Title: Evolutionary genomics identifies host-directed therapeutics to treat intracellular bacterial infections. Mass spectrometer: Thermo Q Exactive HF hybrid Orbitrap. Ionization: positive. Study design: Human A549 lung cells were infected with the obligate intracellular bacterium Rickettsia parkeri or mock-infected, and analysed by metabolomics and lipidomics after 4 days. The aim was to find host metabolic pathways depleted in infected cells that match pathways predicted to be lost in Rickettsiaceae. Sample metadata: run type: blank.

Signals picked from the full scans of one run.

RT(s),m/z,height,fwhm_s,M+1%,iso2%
137,172.1525,1.2e5,27,-,-
137,116.0818,4.6e5,34,-,-
137,182.9945,4.4e5,23,-,-
137,100.9323,2.0e5,28,-,-
137,291.8842,1.7e5,14,-,-
137,182.9409,1.4e5,14,-,-
137,187.9808,1.2e5,10,-,-
137,317.8896,1.0e5,10,-,-
137,235.1537,1.0e5,23,-,-
138,84.0808,8.3e5,2,-,-
138,110.5218,5.3e5,24,-,-
138,184.9890,2.9e5,11,-,-
138,404.8159,2.0e5,8,-,-
138,331.9157,1.4e5,4,-,-
138,319.8885,1.3e5,15,-,-
138,222.0163,1.2e5,10,-,-
138,184.0177,9.0e4,15,-,-
138,343.9241,8.3e4,2,-,-
138,231.1218,8.2e4,5,-,-
138,83.0604,1.4e6,4,8,-
138,182.9756,4.0e5,16,-,-
138,182.9773,3.2e5,7,-,-
138,327.9180,2.4e5,18,-,-
138,225.0147,1.3e5,10,-,-
138,247.2459,1.2e5,7,-,-
138,295.8705,1.1e5,34,-,-
138,182.9697,1.0e5,6,-,-
138,199.0005,9.8e4,14,-,-
139,329.9180,4.0e5,22,-,-
139,405.8239,1.7e5,14,-,-
139,183.0299,1.6e5,16,-,-
139,304.8914,1.6e5,23,-,-
139,246.8624,1.5e5,20,-,-
139,400.8448,8.3e4,2,-,-
139,137.0000,4.0e5,36,-,-
139,285.8933,2.9e5,23,-,-
139,99.0137,2.3e5,6,-,-
139,288.8910,1.6e5,12,-,-
139,328.8920,1.4e5,18,-,-
139,146.0811,1.1e5,7,-,-
139,235.1689,1.1e5,26,-,-
139,309.8949,9.2e4,17,-,-
140,77.0390,3.2e5,7,-,-
140,307.8995,1.5e5,24,-,-
141,122.0964,5.2e5,123,-,-
141,320.8840,4.7e5,24,-,-
141,142.9911,4.5e5,31,-,-
141,142.9620,4.5e5,30,-,-
141,196.1778,2.4e5,14,-,-
141,128.0706,1.9e5,7,-,-
141,171.9593,1.2e5,24,-,-
141,183.0324,1.2e5,2,-,-
141,196.0167,1.1e5,22,-,-
141,214.1494,1.1e5,2,-,-
141,336.8024,1.0e5,9,-,-
141,334.9095,1.0e5,5,-,-
141,364.7974,9.8e4,19,-,-
141,314.8497,9.1e4,17,-,-
141,193.1587,8.2e4,14,-,-
141,449.8138,3.1e5,14,-,-
141,359.8184,2.9e5,16,-,-
141,99.0137,2.1e5,3,-,-
141,310.8549,2.0e5,14,-,-
141,316.8911,1.7e5,12,-,-
141,176.9526,1.7e5,30,-,-
141,213.0869,1.1e5,21,-,-
141,196.1839,9.8e4,8,-,-
141,211.9875,9.2e4,10,-,-
141,143.1066,9.0e4,3,-,-
141,214.0699,8.9e4,4,-,-
142,330.9155,8.4e5,25,-,-
142,326.9199,5.3e5,16,-,-
142,226.2163,2.6e5,242,-,-
142,395.7952,1.9e5,13,-,-
142,322.8829,1.8e5,24,-,-
142,357.2356,9.4e4,2,-,-
142,114.9645,8.9e4,27,-,-
142,89.0709,8.2e4,8,-,-
142,143.1178,8.1e4,8,-,-
142,246.2425,7.9e5,15,-,-
142,332.9106,3.3e5,20,-,-
142,196.1800,2.4e5,59,-,-
142,407.8235,2.0e5,7,-,-
142,433.8187,1.7e5,13,-,-
142,302.9155,1.3e5,17,-,-
142,397.7933,1.2e5,11,-,-
142,196.1544,1.2e5,6,-,-
142,153.0109,1.1e5,3,-,-
142,304.9162,1.0e5,7,-,-
142,432.2375,1.0e5,15,-,-
142,409.8199,1.0e5,14,-,-
142,312.8536,9.8e4,15,-,-
142,423.7899,8.2e4,12,-,-
142,305.8991,7.4e5,25,-,-
142,170.9850,2.6e5,4,-,-
142,139.9957,1.6e5,7,-,-
142,197.1670,1.2e5,8,-,-
142,144.9885,1.1e5,4,-,-
143,202.2165,1.5e5,12,-,-
143,413.7611,1.2e5,10,-,-
